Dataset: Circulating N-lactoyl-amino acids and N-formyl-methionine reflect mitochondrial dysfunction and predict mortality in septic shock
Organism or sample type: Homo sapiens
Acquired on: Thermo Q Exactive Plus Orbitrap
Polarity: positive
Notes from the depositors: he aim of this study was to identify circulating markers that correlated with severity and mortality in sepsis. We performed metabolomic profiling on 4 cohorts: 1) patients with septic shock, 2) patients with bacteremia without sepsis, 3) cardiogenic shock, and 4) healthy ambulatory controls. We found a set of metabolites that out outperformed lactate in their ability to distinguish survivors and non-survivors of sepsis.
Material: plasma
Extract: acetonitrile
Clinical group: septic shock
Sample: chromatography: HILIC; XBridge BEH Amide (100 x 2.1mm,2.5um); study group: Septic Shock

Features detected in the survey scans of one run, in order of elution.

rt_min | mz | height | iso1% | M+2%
6.70 | 292.761 | 4.1e5 | - | -
6.70 | 73.524 | 3.5e5 | - | -
6.70 | 74.060 | 3.3e5 | - | -
6.70 | 676.047 | 2.4e5 | - | -
6.70 | 101.047 | 2.1e5 | - | -
6.72 | 166.026 | 1.2e6 | - | -
6.72 | 371.075 | 1.2e6 | - | -
6.72 | 991.120 | 1.1e6 | - | -
6.72 | 331.547 | 1.1e6 | - | -
6.72 | 73.452 | 9.7e5 | - | -
6.72 | 349.054 | 9.0e5 | - | -
6.72 | 287.054 | 7.8e5 | - | -
6.72 | 627.127 | 7.4e5 | - | -
6.72 | 665.076 | 6.1e5 | - | -
6.72 | 77.800 | 5.4e5 | - | -
6.72 | 429.012 | 5.1e5 | - | -
6.72 | 390.082 | 4.6e5 | - | -
6.72 | 339.035 | 4.5e5 | - | -
6.72 | 721.102 | 2.8e5 | - | -
6.72 | 205.082 | 2.5e5 | - | -
6.72 | 125.986 | 1.6e5 | - | -
6.72 | 175.071 | 1.5e5 | - | -
6.74 | 307.114 | 4.3e5 | - | -
6.74 | 101.071 | 2.2e5 | - | -
6.74 | 85.076 | 2.0e5 | - | -
6.74 | 203.139 | 1.9e5 | - | -
6.74 | 75.946 | 1.6e5 | - | -
6.74 | 176.055 | 1.5e5 | - | -
6.78 | 131.082 | 9.4e5 | - | -
6.78 | 83.060 | 3.7e5 | - | -
6.78 | 350.119 | 2.9e5 | - | -
6.80 | 332.057 | 1.2e6 | - | -
6.80 | 645.118 | 7.1e5 | - | -
6.80 | 349.017 | 6.4e5 | - | -
6.80 | 351.160 | 3.8e5 | - | -
6.80 | 78.768 | 2.6e5 | - | -
6.80 | 250.111 | 1.7e5 | - | -
6.80 | 124.037 | 1.6e5 | - | -
6.80 | 317.065 | 1.4e5 | - | -
6.80 | 237.097 | 1.1e5 | - | -
6.80 | 136.076 | 8.6e4 | - | -
6.80 | 99.092 | 6.3e4 | - | -
6.80 | 160.133 | 5.2e4 | - | -
6.82 | 393.057 | 3.3e5 | - | -
6.82 | 629.153 | 3.3e5 | 29 | -
6.82 | 346.020 | 2.8e5 | - | -
6.82 | 407.214 | 1.9e5 | - | -
6.82 | 683.065 | 1.8e5 | - | -
6.82 | 419.177 | 1.6e5 | - | -
6.82 | 975.153 | 1.5e5 | - | -
6.82 | 188.092 | 6.8e4 | - | -
6.82 | 201.044 | 5.3e4 | - | -
6.82 | 129.139 | 5.1e4 | - | -
6.82 | 76.076 | 5.1e4 | - | -
6.84 | 114.091 | 5.8e5 | - | -
6.84 | 74.096 | 3.6e5 | - | -
6.84 | 314.889 | 2.0e5 | - | -
6.84 | 132.077 | 1.1e5 | - | -
6.84 | 327.007 | 8.7e4 | - | -
6.84 | 97.076 | 8.1e4 | - | -
6.84 | 731.730 | 5.9e4 | - | -
6.84 | 266.160 | 5.6e4 | - | -
6.84 | 743.084 | 5.2e4 | - | -
6.86 | 315.110 | 2.3e5 | - | -
6.86 | 132.102 | 9.9e4 | - | -
6.86 | 315.137 | 8.4e4 | - | -
6.86 | 276.196 | 7.5e4 | - | -
6.86 | 141.066 | 7.0e4 | - | -
6.88 | 282.058 | 9.8e5 | 10 | 12
6.88 | 329.201 | 6.7e5 | - | -
6.88 | 451.167 | 5.4e5 | 18 | -
6.88 | 473.149 | 5.2e5 | - | -
6.88 | 124.087 | 3.6e5 | - | -
6.88 | 451.203 | 3.1e5 | - | -
6.88 | 88.039 | 1.4e5 | - | -
6.88 | 159.113 | 1.2e5 | - | -
6.88 | 81.045 | 7.6e4 | - | -
6.88 | 132.085 | 6.0e4 | - | -
6.88 | 145.061 | 5.9e4 | - | -
6.88 | 263.088 | 5.8e4 | - | -
6.90 | 129.102 | 4.9e5 | 13 | -
6.90 | 555.053 | 4.6e5 | 29 | -
6.90 | 344.014 | 2.0e5 | - | -
6.90 | 85.040 | 1.9e5 | - | -
6.90 | 241.070 | 1.7e5 | - | -
6.90 | 343.217 | 1.7e5 | - | -
6.90 | 93.065 | 1.5e5 | - | -
6.90 | 152.071 | 1.2e5 | - | -
6.90 | 351.213 | 1.2e5 | - | -
6.90 | 314.997 | 1.1e5 | - | -
6.90 | 315.156 | 9.0e4 | - | -
6.90 | 221.132 | 5.9e4 | - | -
6.90 | 981.172 | 5.5e4 | - | -
6.90 | 161.038 | 5.1e4 | - | -
6.90 | 87.046 | 4.9e4 | - | -
6.90 | 348.014 | 4.9e4 | - | -
6.92 | 343.192 | 1.0e6 | - | -
6.92 | 394.145 | 4.6e5 | 14 | -
6.92 | 317.056 | 4.1e5 | 13 | -
6.92 | 416.127 | 1.4e5 | - | -
6.92 | 302.020 | 1.3e5 | - | -
6.92 | 278.162 | 1.3e5 | - | -
6.92 | 959.189 | 1.2e5 | - | -
6.92 | 315.147 | 9.7e4 | - | -
6.92 | 72.081 | 9.7e4 | - | -
6.92 | 363.036 | 7.3e4 | - | -
6.92 | 312.156 | 6.9e4 | - | -
6.92 | 997.137 | 6.6e4 | - | -
6.92 | 173.092 | 5.5e4 | - | -
6.92 | 213.160 | 4.8e4 | - | -
6.94 | 74.097 | 3.4e5 | - | -
6.94 | 337.142 | 3.3e5 | 14 | -
6.94 | 667.099 | 1.6e5 | 29 | -
6.94 | 73.076 | 8.2e4 | - | -
6.94 | 698.029 | 6.5e4 | - | -
6.96 | 301.170 | 5.9e5 | - | -
6.96 | 88.076 | 5.0e5 | - | -
6.96 | 353.036 | 1.6e5 | - | -
6.96 | 256.300 | 1.1e5 | - | -
6.96 | 651.134 | 9.7e4 | - | -
6.96 | 266.106 | 8.5e4 | - | -
6.96 | 437.187 | 7.9e4 | - | -
6.96 | 130.159 | 6.1e4 | - | -
6.96 | 522.202 | 5.2e4 | - | -
6.96 | 108.056 | 5.1e4 | - | -
6.96 | 142.061 | 4.9e4 | - | -
6.96 | 639.105 | 4.6e4 | - | -
6.96 | 711.063 | 4.5e4 | - | -
6.98 | 295.150 | 1.1e6 | 12 | -
6.98 | 689.082 | 8.0e4 | - | -
6.98 | 396.989 | 7.0e4 | - | -
6.98 | 135.096 | 5.0e4 | - | -
7.00 | 337.061 | 8.3e5 | 12 | -
7.00 | 347.017 | 3.3e5 | 10 | -
7.00 | 375.008 | 3.0e5 | - | -
7.00 | 332.193 | 1.8e5 | - | -
7.00 | 239.139 | 1.5e5 | - | -
7.00 | 91.054 | 1.3e5 | - | -
7.00 | 660.081 | 8.7e4 | - | -
7.00 | 457.010 | 4.9e4 | - | -
7.00 | 223.045 | 4.5e4 | - | -
7.02 | 114.066 | 5.0e5 | - | -
7.02 | 370.999 | 6.4e4 | - | -
7.02 | 682.064 | 5.4e4 | - | -
7.04 | 102.055 | 3.3e5 | - | -
7.04 | 157.061 | 3.1e5 | - | -
7.04 | 211.069 | 7.6e4 | - | -
7.04 | 255.134 | 5.2e4 | - | -
7.06 | 177.087 | 9.3e5 | 6 | -
7.06 | 315.185 | 9.0e5 | 8 | -
7.06 | 124.087 | 3.2e5 | 7 | -
7.06 | 359.044 | 3.1e5 | - | -
7.06 | 291.155 | 2.4e5 | - | -
7.06 | 247.140 | 2.2e5 | - | -
7.06 | 144.982 | 1.9e5 | - | -
7.06 | 171.076 | 1.7e5 | - | -
7.06 | 257.074 | 1.6e5 | - | -
7.06 | 297.175 | 1.1e5 | - | -
7.06 | 219.134 | 1.1e5 | - | -
7.06 | 381.026 | 1.0e5 | - | -
7.06 | 390.982 | 7.9e4 | - | -
7.06 | 198.037 | 7.2e4 | - | -
7.06 | 169.061 | 5.9e4 | - | -
7.06 | 227.064 | 5.6e4 | - | -
7.06 | 324.165 | 5.0e4 | - | -
7.06 | 412.964 | 4.8e4 | - | -
7.06 | 339.079 | 4.6e4 | - | -
7.06 | 154.061 | 4.6e4 | - | -
7.06 | 290.269 | 4.6e4 | - | -
7.08 | 130.050 | 1.2e6 | 6 | -
7.08 | 389.973 | 1.5e5 | - | -
7.08 | 176.103 | 9.9e4 | - | -
7.08 | 157.074 | 8.0e4 | - | -
7.08 | 375.018 | 6.5e4 | - | -
7.08 | 171.090 | 6.2e4 | - | -
7.08 | 304.162 | 5.1e4 | - | -
7.08 | 571.069 | 5.0e4 | - | -
7.08 | 331.147 | 4.9e4 | - | -
7.08 | 271.090 | 4.7e4 | - | -
7.08 | 284.172 | 4.7e4 | - | -
7.14 | 110.071 | 8.9e5 | 6 | -
7.14 | 192.032 | 2.1e5 | - | -
7.14 | 255.047 | 8.9e4 | - | -
7.16 | 233.150 | 1.2e6 | 11 | 4
7.16 | 193.010 | 1.8e5 | - | -
7.16 | 144.102 | 1.2e5 | - | -
7.16 | 146.027 | 7.0e4 | - | -
7.16 | 84.081 | 6.8e4 | - | -
7.16 | 122.027 | 4.6e4 | - | -
7.18 | 204.134 | 7.2e5 | 9 | -
7.18 | 724.723 | 6.9e5 | 77 | -
7.18 | 263.013 | 5.9e5 | 6 | 8
7.18 | 278.987 | 5.0e5 | 6 | 12
7.18 | 109.060 | 2.8e5 | - | -
7.18 | 226.116 | 2.5e5 | 10 | -
7.18 | 120.066 | 2.3e5 | - | -
7.18 | 225.123 | 2.0e5 | - | -
7.18 | 133.061 | 1.7e5 | - | -
7.18 | 166.086 | 1.4e5 | - | -
7.18 | 148.061 | 1.3e5 | - | -
